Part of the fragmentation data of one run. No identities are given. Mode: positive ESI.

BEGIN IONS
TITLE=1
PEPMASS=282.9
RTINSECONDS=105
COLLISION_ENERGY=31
137.1 100
END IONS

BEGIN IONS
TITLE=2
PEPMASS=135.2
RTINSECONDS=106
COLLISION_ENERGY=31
89.1 100
107.1 3
END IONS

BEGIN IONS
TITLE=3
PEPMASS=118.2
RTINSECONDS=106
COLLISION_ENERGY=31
72.1 100
END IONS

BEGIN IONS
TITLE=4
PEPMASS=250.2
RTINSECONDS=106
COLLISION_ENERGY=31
136.1 100
137.2 8
232.1 4
END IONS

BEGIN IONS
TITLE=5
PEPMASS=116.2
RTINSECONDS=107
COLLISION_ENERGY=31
70.1 100
84.1 8
98.1 2
END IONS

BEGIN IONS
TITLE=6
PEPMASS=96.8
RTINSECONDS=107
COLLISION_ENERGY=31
55.2 9
67.2 7
68.2 16
69.2 100
70.1 2
79.2 39
END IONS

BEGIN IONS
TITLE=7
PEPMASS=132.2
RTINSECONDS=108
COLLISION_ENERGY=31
86.2 100
END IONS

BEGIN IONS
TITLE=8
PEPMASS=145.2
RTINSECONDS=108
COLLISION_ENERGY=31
85.2 100
86.2 6
99.2 3
103.1 5
127.1 50
END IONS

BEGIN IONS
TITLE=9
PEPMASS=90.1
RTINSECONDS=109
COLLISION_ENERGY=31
61.1 16
62.0 56
72.1 100
73.2 9
90.2 3
END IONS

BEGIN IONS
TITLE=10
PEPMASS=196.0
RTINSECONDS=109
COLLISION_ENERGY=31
70.1 5
89.1 16
107.2 2
133.1 19
138.2 39
150.2 2
151.1 6
152.1 2
153.1 2
154.1 3
164.0 100
167.1 2
177.1 12
178.0 10
179.0 4
181.6 2
END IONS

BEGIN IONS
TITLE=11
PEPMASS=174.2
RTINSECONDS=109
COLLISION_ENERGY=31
127.2 18
128.2 100
157.1 3
END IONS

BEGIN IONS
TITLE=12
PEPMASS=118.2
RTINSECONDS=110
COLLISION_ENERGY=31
72.1 100
END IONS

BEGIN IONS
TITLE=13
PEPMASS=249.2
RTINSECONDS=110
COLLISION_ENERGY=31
72.2 6
81.1 14
85.1 20
95.1 18
109.2 6
113.1 21
118.1 6
119.2 6
121.1 6
122.2 16
137.1 100
138.2 11
148.2 4
153.2 4
161.1 3
165.3 2
176.1 5
178.2 42
179.2 8
193.2 5
206.2 3
221.2 22
222.4 4
223.2 4
230.2 5
231.2 7
232.3 5
249.2 23
END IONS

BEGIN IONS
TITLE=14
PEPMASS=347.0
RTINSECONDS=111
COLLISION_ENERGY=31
128.2 5
174.2 100
END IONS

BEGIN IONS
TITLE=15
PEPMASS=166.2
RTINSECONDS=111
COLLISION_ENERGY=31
120.1 100
149.0 3
END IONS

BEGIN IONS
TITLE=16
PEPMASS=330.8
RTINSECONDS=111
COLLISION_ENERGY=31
120.1 6
166.1 100
END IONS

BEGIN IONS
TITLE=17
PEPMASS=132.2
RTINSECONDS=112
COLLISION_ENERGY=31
86.1 100
103.1 5
104.1 13
END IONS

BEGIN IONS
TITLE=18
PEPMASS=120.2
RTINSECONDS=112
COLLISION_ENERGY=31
72.0 9
73.1 9
74.2 12
87.2 5
91.3 2
93.1 61
94.0 3
102.2 22
103.2 32
104.0 8
120.1 100
END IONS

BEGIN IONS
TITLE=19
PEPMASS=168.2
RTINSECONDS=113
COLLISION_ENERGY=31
120.2 14
121.2 100
122.2 3
150.0 3
END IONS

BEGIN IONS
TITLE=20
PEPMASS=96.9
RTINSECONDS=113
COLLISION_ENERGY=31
55.3 5
69.1 100
70.2 15
79.2 15
END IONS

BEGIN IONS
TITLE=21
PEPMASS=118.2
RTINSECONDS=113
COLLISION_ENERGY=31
72.2 100
END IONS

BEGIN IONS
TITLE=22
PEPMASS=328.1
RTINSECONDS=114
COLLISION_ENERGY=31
310.1 100
END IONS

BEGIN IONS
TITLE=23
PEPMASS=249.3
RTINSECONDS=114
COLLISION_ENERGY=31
72.2 5
79.2 2
81.1 13
85.1 23
95.1 18
109.2 7
113.2 27
119.2 2
121.2 5
122.2 18
123.2 2
137.1 100
138.2 10
148.1 4
153.2 5
161.2 3
176.1 6
178.2 43
179.2 9
193.2 4
204.2 2
221.2 20
222.3 3
230.1 2
249.2 27
END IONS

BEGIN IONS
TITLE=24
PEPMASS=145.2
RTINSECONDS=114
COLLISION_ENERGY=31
85.1 100
86.1 7
99.1 4
103.1 6
127.0 54
END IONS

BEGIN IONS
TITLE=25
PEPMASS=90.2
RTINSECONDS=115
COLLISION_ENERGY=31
60.2 10
61.3 21
62.1 57
72.0 100
73.0 7
90.1 3
END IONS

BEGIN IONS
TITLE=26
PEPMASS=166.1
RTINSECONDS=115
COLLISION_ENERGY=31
120.1 100
149.1 5
END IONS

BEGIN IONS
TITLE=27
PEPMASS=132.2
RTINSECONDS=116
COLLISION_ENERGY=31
86.2 100
END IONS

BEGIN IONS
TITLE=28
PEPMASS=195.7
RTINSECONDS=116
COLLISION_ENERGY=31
58.1 18
70.2 20
89.1 88
90.2 4
107.1 8
121.1 100
133.1 84
134.2 5
135.2 4
136.1 3
137.1 7
138.2 47
139.2 4
140.3 2
149.2 6
150.1 12
151.1 27
152.2 3
153.2 4
154.2 13
163.1 7
164.0 55
167.1 7
168.2 12
177.0 53
178.1 32
179.1 7
195.7 3
END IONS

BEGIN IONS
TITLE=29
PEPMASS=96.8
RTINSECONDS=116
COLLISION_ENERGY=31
55.2 32
67.0 5
69.2 100
78.3 4
79.1 50
END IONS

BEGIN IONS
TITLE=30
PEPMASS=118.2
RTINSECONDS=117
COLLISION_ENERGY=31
72.1 100
END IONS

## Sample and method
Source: Rattus norvegicus
Instrument: Thermo Q Exactive Orbitrap
Sample: material: brain tissue; method: positive mode, reversed phase C18-PFP; chromatography: Reversed phase; ACE Excel 2 C18-PFP (100 x 2.1mm, 2um)
Study: Cocaine administration and withdrawal
